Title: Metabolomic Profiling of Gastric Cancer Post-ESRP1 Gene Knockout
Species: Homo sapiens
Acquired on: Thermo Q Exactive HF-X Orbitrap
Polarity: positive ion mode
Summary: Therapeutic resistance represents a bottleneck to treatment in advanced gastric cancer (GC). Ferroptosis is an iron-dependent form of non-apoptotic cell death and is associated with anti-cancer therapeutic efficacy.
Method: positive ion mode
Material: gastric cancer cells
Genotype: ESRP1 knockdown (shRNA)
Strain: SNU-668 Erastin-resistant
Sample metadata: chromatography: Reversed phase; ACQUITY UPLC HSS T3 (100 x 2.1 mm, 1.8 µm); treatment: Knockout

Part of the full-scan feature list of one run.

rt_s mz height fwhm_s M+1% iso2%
111 90.9481 1.0e6 25 - -
111 84.0960 9.2e5 14 - -
111 88.0761 6.9e6 6 - -
112 110.0089 7.0e6 8 - -
112 165.0607 1.1e6 47 - -
113 114.0735 7.1e6 3 5 89
113 83.0379 1.0e6 12 - -
114 82.0656 1.0e7 5 - -
114 86.9931 5.1e6 52 - -
114 94.0455 1.7e6 10 - -
114 123.0139 1.1e6 49 - -
115 103.1120 8.0e6 12 - -
115 102.0916 5.5e6 9 - -
115 107.0011 1.6e6 31 - -
115 146.0297 1.3e6 20 - -
116 114.0735 7.8e6 5 - -
116 147.0501 7.1e6 47 - -
116 82.5376 6.8e6 21 - -
116 119.0857 4.0e6 30 - -
116 97.0079 9.3e5 51 - -
117 105.0035 9.0e6 23 - -
117 114.0915 4.7e6 7 - -
117 145.0345 1.8e6 38 14 -
118 102.0917 5.4e6 3 - -
118 88.0761 7.0e6 10 - -
118 132.0767 2.1e6 2 - -
119 148.0507 9.9e5 33 - -
119 163.0447 8.1e5 42 - -
119 98.9845 6.7e6 18 - -
119 127.0390 1.7e6 126 - -
119 184.9694 1.3e6 26 - -
119 156.9746 8.8e5 23 - -
120 110.0089 7.6e6 9 - -
120 114.0735 7.5e6 2 - -
120 114.0915 4.7e6 2 - -
121 94.0455 2.5e6 6 - -
121 153.1272 1.1e6 86 - -
122 132.0767 2.6e6 3 - -
122 159.0137 2.6e6 26 - -
122 114.0915 4.9e6 3 - -
122 179.1065 9.0e5 74 - -
123 161.0959 4.6e6 130 - -
123 362.1549 1.2e6 12 - -
124 100.0247 3.7e6 23 - -
124 109.1014 1.8e6 130 - -
125 146.0297 1.4e6 7 - -
125 116.0707 6.4e6 20 - -
125 177.0242 2.3e6 33 - -
126 222.1121 2.6e6 41 - -
127 82.5376 1.3e7 9 - -
127 82.0656 1.1e7 6 - -
127 103.1120 6.5e6 7 - -
127 163.0388 5.0e6 310 - -
127 141.9585 2.6e6 101 - -
127 136.0756 8.4e5 5 - -
128 111.1170 2.6e6 72 - -
128 195.1230 1.0e6 13 - -
128 249.1844 1.9e6 127 - -
129 200.0401 1.1e6 27 - -
129 83.0379 1.9e6 5 - -
129 94.0655 1.0e6 39 - -
130 182.1034 1.0e6 33 - -
130 110.0089 7.8e6 9 - -
130 123.0554 5.3e6 41 - -
131 100.0247 5.3e6 7 - -
131 102.0916 6.0e6 4 - -
132 82.0656 1.2e7 5 - -
132 110.0089 7.7e6 2 - -
132 114.0915 6.1e6 7 - -
132 83.5364 2.9e6 10 - -
132 83.0381 2.1e6 4 - -
132 79.0184 1.2e6 43 - -
132 142.0712 1.1e6 9 - -
132 100.0247 5.5e6 2 - -
132 82.0142 3.5e6 13 - -
133 419.1763 3.1e6 8 19 -
133 230.6289 9.2e5 7 - -
134 94.0455 8.3e6 8 - -
134 219.1336 3.8e6 8 11 -
134 123.0404 3.1e6 10 - -
134 194.1174 1.8e6 18 - -
134 146.0297 1.4e6 38 - -
134 287.0757 8.4e5 4 - -
135 82.0656 1.2e7 4 - -
135 103.1120 5.2e6 4 - -
135 100.0247 6.1e6 4 - -
135 250.0930 1.4e6 7 - -
136 94.0455 9.9e6 2 14 -
136 88.0761 6.3e6 12 - -
136 94.5457 1.2e6 4 - -
136 246.1444 3.4e6 8 14 -
136 212.1208 1.7e6 7 - -
136 89.0713 9.6e5 108 - -
137 90.5263 3.7e6 24 - -
138 102.0917 8.0e6 3 - -
138 295.1283 2.1e6 7 19 -
138 82.0143 4.3e6 6 - -
138 98.5124 1.3e6 24 - -
139 82.0656 1.2e7 3 - -
139 201.0080 8.0e5 53 - -
139 136.0756 1.1e6 8 - -
140 103.1120 4.2e6 2 - -
140 113.9638 1.7e6 59 - -
140 94.0455 1.3e7 2 - -
140 110.0089 7.5e6 8 5 -
140 119.0856 2.8e6 2 - -
140 95.0442 2.1e6 7 - -
140 587.6179 1.6e6 3 89 -
140 120.0237 9.0e5 39 - -
141 441.2156 2.2e6 3 - -
141 440.9648 2.0e6 3 47 -
141 102.0342 1.3e6 30 - -
141 118.0350 1.1e6 37 - -
141 332.1809 1.0e6 7 - -
141 269.0874 8.9e5 49 - -
141 99.5315 8.6e5 40 - -
142 102.0916 7.2e6 4 - -
142 260.1600 1.9e6 7 - -
142 209.1261 1.1e6 8 27 -
142 381.7211 9.8e5 5 42 -
143 94.5458 1.6e6 7 - -
143 84.0960 1.2e6 22 - -
143 91.0452 1.1e6 35 - -
143 94.0454 1.4e7 3 - -
143 82.0656 1.2e7 4 - -
143 114.0735 8.1e6 8 - -
143 254.8166 1.1e6 5 38 -
143 100.0247 7.7e6 6 13 16
143 88.0761 5.9e6 13 - -
143 123.0404 5.4e6 20 - -
143 83.0380 4.1e6 18 - -
143 119.0856 2.9e6 21 - -
143 170.0809 1.4e6 7 - -
143 84.0667 1.3e6 2 - -
143 311.8181 8.1e5 3 86 -
144 114.0915 8.4e6 10 - -
144 83.5364 4.8e6 22 - -
144 85.0288 1.4e6 7 - -
144 141.0508 7.7e5 34 - -
144 173.0809 8.6e5 5 - -
145 94.5459 2.0e6 5 - -
145 318.1657 4.8e6 3 25 -
145 355.6761 4.8e6 2 31 -
145 386.5546 4.4e6 3 65 -
145 203.1388 2.9e6 6 13 -
145 370.7291 1.6e6 3 30 -
145 233.0992 8.4e5 4 - -
145 323.1870 8.0e5 3 - -
146 490.7120 4.9e6 3 53 -
146 287.1651 1.2e6 3 - -
146 136.0756 1.1e6 4 - -
146 579.3294 9.7e5 3 52 -
146 359.1028 8.9e5 5 - -
146 295.1807 8.1e5 3 - -
146 237.1230 1.5e6 3 - -
146 142.0606 1.2e6 4 - -
146 346.1964 1.2e6 4 - -
146 373.8592 8.9e5 2 - -
146 192.1381 7.8e5 3 - -
147 189.1232 1.1e7 5 8 -
147 100.0247 6.6e6 4 - -
147 176.0738 3.8e6 5 8 -
147 242.0995 2.7e6 3 - -
147 180.0878 1.7e6 6 - -
147 202.1071 1.0e6 3 - -
147 229.1543 8.2e5 4 - -
147 86.0969 6.8e6 41 - -
147 384.1870 3.9e6 3 42 -
147 196.0967 3.1e6 3 - -
147 137.0595 2.2e6 81 - -
147 136.0757 1.5e6 4 - -
147 249.1264 1.1e6 3 - -
147 362.1914 8.4e5 2 - -
148 82.0656 1.4e7 2 - -
148 114.0736 7.7e6 3 - -
148 103.1120 4.8e6 8 - -
148 233.1494 4.6e6 4 10 -
148 224.6310 1.5e6 4 - -
148 285.6834 7.7e5 3 - -
148 254.1369 7.8e5 6 - -
149 82.0143 4.6e6 12 - -
149 94.5462 1.8e6 11 - -
149 394.1715 9.4e5 4 - -
149 300.1913 8.0e5 3 - -
149 82.0656 1.3e7 3 - -
149 229.1181 1.0e6 3 - -
149 312.1912 9.2e5 3 - -
149 141.1021 9.2e5 6 - -
149 452.1769 8.4e5 4 - -
149 279.1335 7.7e5 3 - -
149 262.6134 7.7e5 2 - -
150 110.0089 8.2e6 6 - -
150 201.1232 3.0e6 5 10 -
150 360.2120 1.6e6 3 - -
150 217.1045 8.1e5 8 - -
150 195.1226 1.1e6 6 - -
150 317.1813 9.3e5 5 - -
150 212.0915 8.1e5 5 - -
151 432.7007 5.7e6 3 40 -
151 261.1440 4.8e6 5 12 -
